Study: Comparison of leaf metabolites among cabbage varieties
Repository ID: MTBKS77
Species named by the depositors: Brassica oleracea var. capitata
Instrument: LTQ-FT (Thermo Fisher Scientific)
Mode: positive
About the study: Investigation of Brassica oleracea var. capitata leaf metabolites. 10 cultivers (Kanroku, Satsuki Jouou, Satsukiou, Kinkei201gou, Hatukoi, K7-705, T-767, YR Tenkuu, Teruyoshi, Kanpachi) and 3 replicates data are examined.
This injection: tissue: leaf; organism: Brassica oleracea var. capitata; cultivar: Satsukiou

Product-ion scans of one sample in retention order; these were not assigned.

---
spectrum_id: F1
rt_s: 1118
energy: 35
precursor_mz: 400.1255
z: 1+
mass: [160.088,161.139,203.205,237.044,238.158,278.857,280.155,346.010]
rel_int: [212,257,36,506,999,34,137,41]

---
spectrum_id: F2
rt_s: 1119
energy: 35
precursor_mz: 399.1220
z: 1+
mass: [160.123,237.020]
rel_int: [284,999]

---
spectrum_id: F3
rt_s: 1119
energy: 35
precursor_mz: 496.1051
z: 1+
mass: [230.134,232.291,252.186,266.130,267.208,310.138,312.157,332.901,351.242,375.248,377.202,380.325,398.810,415.378,436.348,450.142,460.373,472.255,477.789,478.852,479.503]
rel_int: [42,50,46,31,60,125,49,57,77,225,59,126,811,39,42,89,40,108,219,999,253]

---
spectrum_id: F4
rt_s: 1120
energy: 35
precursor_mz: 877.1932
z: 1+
mass: [253.229,350.962,369.101,370.317,440.422,488.289,489.718,496.083,497.218,531.111,532.126,537.215,666.625,694.005,709.628,711.947,714.969,792.752,808.538,818.337,835.950,840.373]
rel_int: [138,548,999,983,317,189,139,618,305,869,202,54,156,646,151,280,80,633,99,197,939,132]

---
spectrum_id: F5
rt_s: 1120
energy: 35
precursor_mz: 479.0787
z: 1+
mass: [160.185,237.145,398.981]
rel_int: [213,690,999]

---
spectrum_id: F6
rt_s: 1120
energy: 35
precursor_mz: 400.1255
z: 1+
mass: [160.099,203.182,236.986,238.109,279.116,280.116,346.038,382.247]
rel_int: [282,52,481,999,38,137,67,31]

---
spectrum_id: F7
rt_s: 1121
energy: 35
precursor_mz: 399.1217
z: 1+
mass: [160.135,237.016,279.245]
rel_int: [261,999,31]

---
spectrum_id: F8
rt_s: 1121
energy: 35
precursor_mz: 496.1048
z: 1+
mass: [199.091,234.983,310.047,331.265,357.182,375.034,399.053,409.941,413.921,436.962,450.355,460.066,468.300,478.428,479.210]
rel_int: [58,66,68,78,86,353,901,229,48,62,42,38,101,691,999]

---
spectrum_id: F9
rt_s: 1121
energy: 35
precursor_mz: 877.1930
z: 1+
mass: [354.127,369.053,421.067,429.836,530.900,574.400,607.223,634.406,638.356,653.005,697.176,708.568,713.929,715.087,753.292,762.464,764.568,796.912,797.835,802.312,804.623,806.712,817.132,827.965,833.795,834.893,835.706,836.868]
rel_int: [102,160,171,127,168,141,79,204,264,82,189,101,221,308,162,122,81,429,94,104,276,425,87,716,249,495,999,93]

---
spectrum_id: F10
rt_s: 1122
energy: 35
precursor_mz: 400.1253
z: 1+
mass: [160.141,161.171,237.112,238.137,279.167,280.114,383.095]
rel_int: [156,230,526,999,32,96,41]

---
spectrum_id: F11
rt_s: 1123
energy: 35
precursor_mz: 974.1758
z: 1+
mass: [808.396,814.130,815.063,819.217,822.767,877.867,955.160,956.328]
rel_int: [173,999,324,321,454,326,170,88]

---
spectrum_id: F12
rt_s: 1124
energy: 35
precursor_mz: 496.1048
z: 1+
mass: [165.159,235.246,237.261,283.176,331.159,365.189,374.770,383.139,399.242,422.806,423.433,433.254,442.805,450.176,451.144,452.231,460.084,467.717,473.335,477.350,478.096,479.216]
rel_int: [64,86,33,45,47,52,86,101,162,44,80,79,215,42,31,41,36,37,80,269,151,999]
